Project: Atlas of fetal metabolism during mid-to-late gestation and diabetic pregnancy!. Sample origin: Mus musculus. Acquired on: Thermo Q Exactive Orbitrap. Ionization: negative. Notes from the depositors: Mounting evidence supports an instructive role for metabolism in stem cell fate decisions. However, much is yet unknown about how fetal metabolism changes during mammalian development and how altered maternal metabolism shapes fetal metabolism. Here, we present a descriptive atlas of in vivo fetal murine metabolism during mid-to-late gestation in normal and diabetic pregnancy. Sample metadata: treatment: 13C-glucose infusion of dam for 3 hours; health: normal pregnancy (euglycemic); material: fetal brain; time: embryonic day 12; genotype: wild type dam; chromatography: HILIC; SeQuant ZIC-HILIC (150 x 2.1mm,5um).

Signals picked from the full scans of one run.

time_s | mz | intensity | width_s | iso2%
376 | 99.0436 | 2.1e5 | 25 | -
376 | 73.0280 | 2.0e5 | 25 | -
376 | 262.1287 | 1.8e5 | 19 | -
376 | 134.9861 | 1.6e5 | 41 | -
376 | 141.0153 | 1.4e5 | 22 | -
376 | 203.1024 | 1.2e5 | 22 | -
376 | 160.0963 | 1.2e5 | 25 | -
376 | 327.1582 | 1.1e5 | 22 | -
376 | 383.2020 | 8.5e4 | 19 | -
376 | 178.1071 | 7.9e4 | 22 | -
376 | 264.0888 | 7.7e4 | 16 | -
376 | 225.0367 | 6.6e4 | 19 | -
376 | 83.0123 | 6.6e4 | 25 | -
376 | 356.1185 | 6.6e4 | 22 | -
376 | 544.3065 | 6.1e4 | 16 | -
376 | 294.0868 | 6.1e4 | 28 | -
376 | 381.2226 | 5.8e4 | 19 | -
376 | 204.0865 | 5.3e4 | 25 | -
376 | 542.3272 | 4.8e4 | 12 | -
376 | 206.1019 | 4.5e4 | 22 | -
376 | 190.0130 | 3.2e4 | 22 | -
376 | 195.0737 | 2.8e4 | 12 | -
376 | 334.1968 | 2.6e4 | 12 | -
376 | 224.9980 | 2.6e4 | 19 | -
376 | 162.9996 | 2.1e4 | 15 | -
376 | 260.1493 | 2.0e4 | 12 | -
376 | 160.9479 | 1.7e4 | 15 | -
376 | 86.0232 | 1.6e4 | 120 | -
376 | 209.0654 | 1.6e4 | 12 | -
376 | 200.9792 | 1.4e4 | 16 | -
379 | 135.0697 | 2.6e5 | 22 | -
379 | 135.0336 | 1.7e5 | 25 | -
379 | 173.0806 | 1.2e5 | 22 | -
379 | 345.1024 | 1.2e5 | 16 | -
379 | 135.0214 | 8.4e4 | 25 | -
379 | 309.0452 | 8.1e4 | 22 | -
379 | 191.0547 | 4.3e4 | 25 | -
379 | 326.0715 | 4.3e4 | 25 | -
379 | 259.0424 | 3.9e4 | 13 | -
379 | 101.0114 | 2.7e4 | 15 | -
379 | 222.1852 | 2.6e4 | 16 | -
379 | 184.9680 | 2.3e4 | 26 | -
379 | 144.1015 | 2.2e4 | 15 | -
379 | 161.0247 | 1.5e4 | 13 | -
382 | 116.0337 | 2.0e5 | 29 | -
382 | 315.0919 | 1.5e5 | 16 | -
382 | 293.0480 | 1.4e5 | 19 | -
382 | 296.1339 | 1.0e5 | 19 | -
382 | 157.0102 | 5.4e4 | 13 | -
382 | 353.0881 | 4.9e4 | 19 | -
382 | 406.1468 | 2.7e4 | 13 | -
382 | 293.0673 | 2.5e4 | 16 | -
382 | 400.1079 | 2.1e4 | 19 | -
382 | 267.0241 | 1.7e4 | 13 | -
386 | 323.0777 | 1.5e5 | 23 | -
386 | 140.9177 | 1.1e5 | 16 | -
386 | 142.9157 | 1.1e5 | 19 | -
386 | 182.9545 | 9.7e4 | 179 | -
386 | 307.0466 | 7.3e4 | 19 | -
386 | 309.0622 | 6.1e4 | 19 | -
386 | 313.0220 | 4.5e4 | 16 | -
386 | 299.0609 | 4.2e4 | 16 | -
386 | 322.0810 | 3.8e4 | 13 | -
386 | 135.0383 | 3.6e4 | 19 | -
386 | 178.0705 | 3.0e4 | 29 | -
386 | 331.0519 | 3.0e4 | 16 | -
386 | 332.1239 | 2.8e4 | 19 | -
386 | 380.0990 | 2.6e4 | 13 | -
386 | 135.0151 | 2.3e4 | 19 | -
389 | 146.0806 | 2.4e5 | 19 | -
389 | 308.9940 | 2.0e5 | 26 | -
389 | 200.0550 | 7.0e4 | 26 | -
389 | 292.0662 | 6.3e4 | 45 | -
389 | 96.9568 | 5.9e4 | 16 | -
389 | 346.1166 | 4.3e4 | 23 | -
389 | 194.0939 | 3.8e4 | 13 | -
389 | 135.0513 | 3.5e4 | 23 | -
389 | 256.0584 | 3.0e4 | 13 | -
389 | 254.9322 | 1.9e4 | 16 | -
389 | 241.2162 | 1.6e4 | 29 | -
392 | 80.9153 | 2.6e5 | 26 | -
392 | 174.0393 | 2.4e5 | 35 | -
392 | 78.9173 | 2.1e5 | 29 | -
392 | 316.0024 | 1.6e5 | 23 | -
392 | 318.0003 | 1.5e5 | 23 | -
392 | 214.9547 | 1.5e5 | 16 | -
392 | 216.9527 | 1.4e5 | 16 | -
392 | 258.9813 | 1.2e5 | 16 | -
392 | 260.9793 | 1.2e5 | 16 | -
392 | 135.0342 | 1.1e5 | 26 | -
392 | 192.9870 | 1.0e5 | 19 | -
392 | 282.1184 | 6.6e4 | 23 | -
392 | 359.0468 | 5.1e4 | 19 | -
392 | 335.0409 | 5.0e4 | 19 | -
392 | 307.0658 | 4.3e4 | 26 | -
392 | 194.9840 | 4.2e4 | 16 | -
392 | 135.0363 | 3.7e4 | 38 | -
392 | 246.0971 | 3.1e4 | 13 | -
392 | 336.9877 | 3.0e4 | 44 | -
392 | 159.5409 | 2.7e4 | 16 | -
392 | 428.1026 | 2.7e4 | 16 | -
392 | 211.0823 | 2.3e4 | 16 | -
392 | 335.9907 | 1.9e4 | 16 | -
396 | 305.0438 | 2.3e5 | 26 | -
396 | 189.0027 | 2.3e5 | 29 | -
396 | 92.9264 | 2.2e5 | 19 | -
396 | 94.9235 | 1.8e5 | 19 | -
396 | 330.9175 | 1.7e5 | 16 | 45
396 | 164.8346 | 1.6e5 | 19 | -
396 | 312.9071 | 1.3e5 | 19 | -
396 | 130.9557 | 9.1e4 | 16 | -
396 | 96.9424 | 8.0e4 | 13 | -
396 | 170.8318 | 7.5e4 | 23 | -
396 | 304.0147 | 7.1e4 | 23 | -
396 | 196.0635 | 6.5e4 | 26 | -
396 | 139.9829 | 6.3e4 | 26 | -
396 | 168.8347 | 5.9e4 | 19 | -
396 | 218.9395 | 5.9e4 | 23 | -
396 | 96.9712 | 5.6e4 | 16 | -
396 | 134.8634 | 4.7e4 | 42 | -
396 | 221.0514 | 4.6e4 | 26 | -
396 | 216.9921 | 4.5e4 | 29 | -
396 | 96.9206 | 3.7e4 | 19 | -
396 | 218.0418 | 3.5e4 | 16 | -
396 | 138.8739 | 3.4e4 | 13 | -
396 | 74.9604 | 3.4e4 | 26 | -
396 | 220.9364 | 3.1e4 | 13 | -
396 | 136.8760 | 3.1e4 | 13 | -
396 | 203.0546 | 3.0e4 | 19 | -
396 | 98.9546 | 2.6e4 | 19 | -
399 | 208.9845 | 2.5e5 | 51 | -
399 | 214.9951 | 1.2e5 | 26 | -
399 | 99.0072 | 1.1e5 | 39 | -
399 | 228.0078 | 9.8e4 | 32 | -
399 | 96.9934 | 9.2e4 | 19 | -
399 | 210.9815 | 8.3e4 | 41 | -
399 | 180.9896 | 8.0e4 | 26 | -
399 | 96.9578 | 7.2e4 | 19 | -
399 | 132.8663 | 6.9e4 | 45 | -
399 | 96.9782 | 6.7e4 | 19 | -
399 | 306.0117 | 5.9e4 | 23 | -
399 | 314.9042 | 5.9e4 | 19 | -
399 | 152.8821 | 4.3e4 | 19 | -
399 | 298.0223 | 4.1e4 | 29 | -
399 | 150.8850 | 4.1e4 | 16 | -
399 | 311.9106 | 3.3e4 | 13 | -
399 | 269.0136 | 3.3e4 | 26 | -
399 | 347.1016 | 2.8e4 | 19 | -
399 | 253.8827 | 2.4e4 | 19 | -
399 | 289.0686 | 2.3e4 | 16 | -
399 | 285.5353 | 2.2e4 | 13 | -
399 | 158.9920 | 2.1e4 | 16 | -
399 | 363.9700 | 2.0e4 | 13 | -
399 | 136.8614 | 1.9e4 | 23 | -
402 | 226.0112 | 2.7e5 | 32 | -
402 | 252.8830 | 2.7e5 | 23 | -
402 | 260.9969 | 1.3e5 | 16 | -
402 | 262.9949 | 1.3e5 | 16 | -
402 | 346.0062 | 1.2e5 | 19 | -
402 | 325.0934 | 9.3e4 | 19 | -
402 | 208.9932 | 8.2e4 | 16 | -
402 | 572.0776 | 8.1e4 | 19 | -
402 | 364.9834 | 7.0e4 | 26 | -
402 | 294.9922 | 7.0e4 | 47 | -
402 | 418.1106 | 6.3e4 | 22 | -
402 | 390.9800 | 6.0e4 | 22 | -
402 | 96.9716 | 5.3e4 | 19 | -
402 | 179.0180 | 4.5e4 | 26 | -
402 | 332.8579 | 4.4e4 | 19 | -
402 | 330.8601 | 4.1e4 | 16 | -
402 | 358.1244 | 3.9e4 | 35 | -
402 | 250.0921 | 3.9e4 | 19 | -
402 | 317.1076 | 3.8e4 | 16 | -
402 | 224.9391 | 3.8e4 | 23 | -
402 | 96.9794 | 3.7e4 | 26 | -
402 | 269.9610 | 3.0e4 | 16 | -
402 | 370.0128 | 2.8e4 | 13 | -
402 | 255.8805 | 2.8e4 | 16 | -
405 | 144.0048 | 2.7e5 | 26 | -
405 | 286.9109 | 2.5e5 | 22 | -
405 | 299.9915 | 1.9e5 | 16 | -
405 | 209.9328 | 1.3e5 | 29 | -
405 | 290.0871 | 1.3e5 | 19 | -
405 | 223.0673 | 1.2e5 | 19 | -
405 | 176.0550 | 1.0e5 | 23 | -
405 | 326.0634 | 9.7e4 | 19 | -
405 | 271.9766 | 6.9e4 | 13 | -
405 | 273.9747 | 6.8e4 | 13 | -
405 | 301.9885 | 6.6e4 | 16 | -
405 | 423.9834 | 6.5e4 | 19 | -
405 | 332.0739 | 5.9e4 | 22 | -
405 | 211.9300 | 5.6e4 | 26 | -
405 | 185.0108 | 5.3e4 | 19 | -
405 | 280.1027 | 5.1e4 | 19 | -
405 | 225.0641 | 5.1e4 | 19 | -
405 | 285.0445 | 4.8e4 | 19 | -
405 | 262.0731 | 4.8e4 | 13 | -
405 | 453.1203 | 4.7e4 | 13 | -
405 | 187.0903 | 4.2e4 | 23 | -
405 | 132.0650 | 3.9e4 | 29 | -
405 | 345.0099 | 3.8e4 | 16 | -
405 | 290.9899 | 3.2e4 | 19 | -
405 | 148.0317 | 2.9e4 | 36 | -
405 | 224.0114 | 2.8e4 | 29 | -
405 | 417.1777 | 2.7e4 | 19 | -
405 | 288.9917 | 2.5e4 | 23 | -
405 | 381.0828 | 2.3e4 | 29 | -
408 | 292.0152 | 2.6e5 | 16 | -
408 | 170.9954 | 2.3e5 | 29 | -
408 | 189.0867 | 1.6e5 | 19 | -
408 | 288.9080 | 1.0e5 | 26 | -
408 | 178.0051 | 9.8e4 | 13 | -
408 | 228.0267 | 9.7e4 | 19 | -
408 | 118.0355 | 9.7e4 | 19 | -
408 | 72.0076 | 9.6e4 | 19 | -
408 | 247.0393 | 8.9e4 | 19 | -
408 | 263.0875 | 8.3e4 | 19 | -
408 | 216.0498 | 7.4e4 | 22 | -
408 | 300.0008 | 7.3e4 | 16 | -
408 | 195.0095 | 6.8e4 | 10 | -
408 | 242.0200 | 6.6e4 | 16 | -
408 | 253.0085 | 6.1e4 | 13 | -
408 | 118.0449 | 6.1e4 | 16 | -
408 | 331.0704 | 6.0e4 | 19 | -
408 | 132.0286 | 6.0e4 | 19 | -
408 | 321.0479 | 5.9e4 | 19 | -
408 | 242.1323 | 5.6e4 | 19 | -
408 | 318.0109 | 5.0e4 | 16 | -
408 | 339.0725 | 4.8e4 | 13 | -
408 | 274.1765 | 4.3e4 | 16 | -
408 | 154.0260 | 4.3e4 | 16 | -
408 | 320.0099 | 4.1e4 | 13 | -
408 | 308.1143 | 4.1e4 | 13 | -
408 | 220.0569 | 4.1e4 | 16 | -
408 | 363.0213 | 3.9e4 | 13 | -
408 | 533.1896 | 3.7e4 | 26 | -
408 | 287.9105 | 3.7e4 | 19 | -
408 | 372.9693 | 3.7e4 | 29 | -
408 | 210.0324 | 3.5e4 | 29 | -
408 | 201.0158 | 3.3e4 | 22 | -
408 | 212.9269 | 3.2e4 | 22 | -
408 | 336.8971 | 2.6e4 | 22 | -
408 | 245.0059 | 2.3e4 | 26 | -
408 | 406.9006 | 1.7e4 | 19 | -
412 | 377.0005 | 2.3e5 | 16 | -
412 | 391.1078 | 1.8e5 | 16 | -
412 | 395.0108 | 1.6e5 | 16 | -
412 | 193.0120 | 1.6e5 | 16 | -
412 | 194.9046 | 1.5e5 | 13 | -
412 | 369.0147 | 1.5e5 | 13 | -
412 | 385.1143 | 1.5e5 | 16 | -
412 | 399.0932 | 1.5e5 | 19 | -
412 | 195.0207 | 1.4e5 | 19 | -
412 | 195.1216 | 1.4e5 | 19 | -
412 | 322.0937 | 1.4e5 | 19 | -
412 | 300.1287 | 9.6e4 | 16 | -
412 | 74.0232 | 9.2e4 | 19 | -
412 | 194.9793 | 9.0e4 | 19 | -
412 | 298.0281 | 8.6e4 | 16 | -
412 | 136.8901 | 8.4e4 | 10 | -
412 | 256.0486 | 8.0e4 | 35 | -
412 | 201.0698 | 6.6e4 | 19 | -
412 | 319.0022 | 6.3e4 | 16 | -
412 | 177.0391 | 6.1e4 | 19 | -
412 | 320.9998 | 6.0e4 | 16 | -
412 | 158.0420 | 5.6e4 | 13 | -
412 | 182.0209 | 5.5e4 | 16 | -
412 | 195.0864 | 4.8e4 | 16 | -
412 | 244.0220 | 4.3e4 | 26 | -
412 | 384.1178 | 4.3e4 | 22 | -
412 | 198.0599 | 4.2e4 | 16 | -
412 | 377.1287 | 4.0e4 | 13 | -
412 | 394.0145 | 3.7e4 | 13 | -
412 | 235.9523 | 3.6e4 | 16 | -
412 | 375.1133 | 2.8e4 | 16 | -
412 | 209.0653 | 2.8e4 | 16 | -
412 | 139.0055 | 2.4e4 | 13 | -
412 | 119.0465 | 2.4e4 | 13 | -
412 | 396.0938 | 2.3e4 | 13 | -
412 | 188.0551 | 2.2e4 | 13 | -
412 | 249.0560 | 2.2e4 | 26 | -
412 | 143.5548 | 1.9e4 | 16 | -
412 | 130.0130 | 1.8e4 | 16 | -
415 | 387.0766 | 2.3e5 | 19 | -
415 | 181.9645 | 1.9e5 | 13 | -
415 | 435.1337 | 1.7e5 | 16 | -
415 | 381.0709 | 1.2e5 | 22 | -
415 | 358.1341 | 9.4e4 | 13 | -
415 | 118.0628 | 8.2e4 | 16 | -
415 | 375.9481 | 6.2e4 | 13 | -
415 | 229.0818 | 6.2e4 | 44 | -
415 | 431.1023 | 5.7e4 | 13 | -
415 | 302.0717 | 5.4e4 | 19 | -
415 | 376.0041 | 5.4e4 | 16 | -
415 | 118.0148 | 5.4e4 | 16 | -
415 | 341.0711 | 4.9e4 | 50 | -
415 | 405.1232 | 4.0e4 | 13 | -
415 | 398.0971 | 3.7e4 | 13 | -
415 | 376.0648 | 3.5e4 | 13 | -
415 | 362.1013 | 2.4e4 | 16 | -
415 | 205.0711 | 2.4e4 | 29 | -
418 | 282.0503 | 2.3e5 | 16 | -
418 | 239.0762 | 1.9e5 | 19 | -
418 | 521.0310 | 1.5e5 | 15 | -
418 | 310.0768 | 1.5e5 | 19 | -
418 | 443.1195 | 7.7e4 | 16 | -
418 | 396.0169 | 7.1e4 | 31 | -
418 | 272.9988 | 6.4e4 | 40 | -
418 | 317.0647 | 5.6e4 | 13 | -
418 | 413.1330 | 5.6e4 | 13 | -
418 | 143.0334 | 4.1e4 | 29 | -
418 | 94.9913 | 2.8e4 | 43 | -
418 | 507.1468 | 2.5e4 | 18 | -
418 | 96.9833 | 1.9e4 | 38 | -
421 | 222.0607 | 1.8e5 | 24 | -
421 | 320.0643 | 1.7e5 | 43 | -
421 | 190.0307 | 1.2e5 | 22 | -
421 | 231.0975 | 1.1e5 | 28 | -
421 | 306.0850 | 1.0e5 | 15 | -
421 | 182.9709 | 9.4e4 | 393 | -
421 | 168.0416 | 8.8e4 | 28 | -
421 | 159.0647 | 7.3e4 | 31 | -
421 | 334.0800 | 6.3e4 | 15 | -
421 | 198.0062 | 6.2e4 | 40 | -
424 | 155.0082 | 8.8e4 | 19 | -
424 | 254.0330 | 3.8e4 | 18 | -
427 | 999.1066 | 2.0e5 | 15 | -
427 | 343.0802 | 1.8e5 | 31 | -
427 | 248.9186 | 1.5e5 | 21 | -
427 | 270.0279 | 9.8e4 | 40 | -
427 | 664.1139 | 8.9e4 | 12 | -
427 | 125.9639 | 8.2e4 | 24 | -
427 | 756.1505 | 7.8e4 | 18 | -
427 | 106.9791 | 6.9e4 | 28 | -
427 | 152.9942 | 6.9e4 | 18 | -
427 | 347.0750 | 6.9e4 | 15 | -
427 | 182.9694 | 6.4e4 | 44 | -
427 | 292.0717 | 4.4e4 | 15 | -
427 | 170.9801 | 3.8e4 | 15 | -
427 | 253.0209 | 3.7e4 | 12 | -
430 | 631.1379 | 2.3e5 | 15 | -
430 | 167.9958 | 1.2e5 | 21 | -
430 | 226.0472 | 1.2e5 | 18 | -
430 | 304.0696 | 1.2e5 | 24 | -
430 | 299.1002 | 1.0e5 | 21 | -
430 | 207.9884 | 9.4e4 | 21 | -
430 | 242.0787 | 7.5e4 | 24 | -
430 | 80.9636 | 7.4e4 | 387 | -
430 | 149.9851 | 7.0e4 | 21 | -
430 | 81.9513 | 6.8e4 | 21 | -
430 | 253.0123 | 5.9e4 | 15 | -
430 | 302.0998 | 5.0e4 | 30 | -
430 | 197.9740 | 4.7e4 | 31 | -
430 | 128.0007 | 4.7e4 | 12 | -
430 | 179.9959 | 4.4e4 | 28 | -
430 | 330.0753 | 4.3e4 | 37 | -
430 | 93.9709 | 4.3e4 | 15 | -
430 | 78.9571 | 4.0e4 | 15 | -
430 | 304.0331 | 3.8e4 | 18 | -
430 | 272.0064 | 3.8e4 | 21 | -
430 | 310.0898 | 3.5e4 | 15 | -
430 | 376.0304 | 3.2e4 | 18 | -
433 | 249.1257 | 1.8e5 | 15 | -
433 | 248.9133 | 1.0e5 | 21 | -
433 | 128.0059 | 6.3e4 | 21 | -
433 | 272.0436 | 5.5e4 | 31 | -
433 | 205.0339 | 4.5e4 | 31 | -
433 | 94.9689 | 4.1e4 | 91 | -
436 | 88.0470 | 1.6e5 | 15 | -
436 | 755.1328 | 1.6e5 | 21 | -
436 | 249.0609 | 1.5e5 | 21 | -
436 | 315.0489 | 1.4e5 | 19 | -
436 | 88.0606 | 1.4e5 | 21 | -
436 | 182.9878 | 1.2e5 | 31 | -
436 | 183.0283 | 1.2e5 | 68 | -
436 | 880.1463 | 1.0e5 | 15 | -
436 | 262.0557 | 7.4e4 | 24 | -
436 | 380.0901 | 7.4e4 | 21 | -
436 | 73.5671 | 6.5e4 | 28 | -
436 | 363.0727 | 6.5e4 | 22 | -
436 | 912.1267 | 6.1e4 | 18 | -
436 | 113.0228 | 5.5e4 | 40 | -
436 | 329.1228 | 5.4e4 | 56 | -
436 | 126.9983 | 4.9e4 | 19 | -
436 | 278.0011 | 4.6e4 | 18 | -
436 | 184.9323 | 4.4e4 | 150 | -
436 | 184.9873 | 4.3e4 | 46 | -
436 | 175.0593 | 4.0e4 | 37 | -
436 | 202.0342 | 3.5e4 | 21 | -
436 | 117.0541 | 3.4e4 | 68 | -
436 | 436.1110 | 2.9e4 | 21 | -
439 | 471.0682 | 2.4e5 | 21 | -
439 | 358.0450 | 2.0e5 | 18 | -
439 | 386.1450 | 1.7e5 | 18 | -
439 | 278.9974 | 1.6e5 | 25 | -
439 | 145.0404 | 1.4e5 | 12 | -
439 | 182.9349 | 1.4e5 | 37 | -
439 | 130.0443 | 1.2e5 | 18 | -
439 | 96.9759 | 1.1e5 | 275 | -
439 | 130.0767 | 1.0e5 | 25 | -
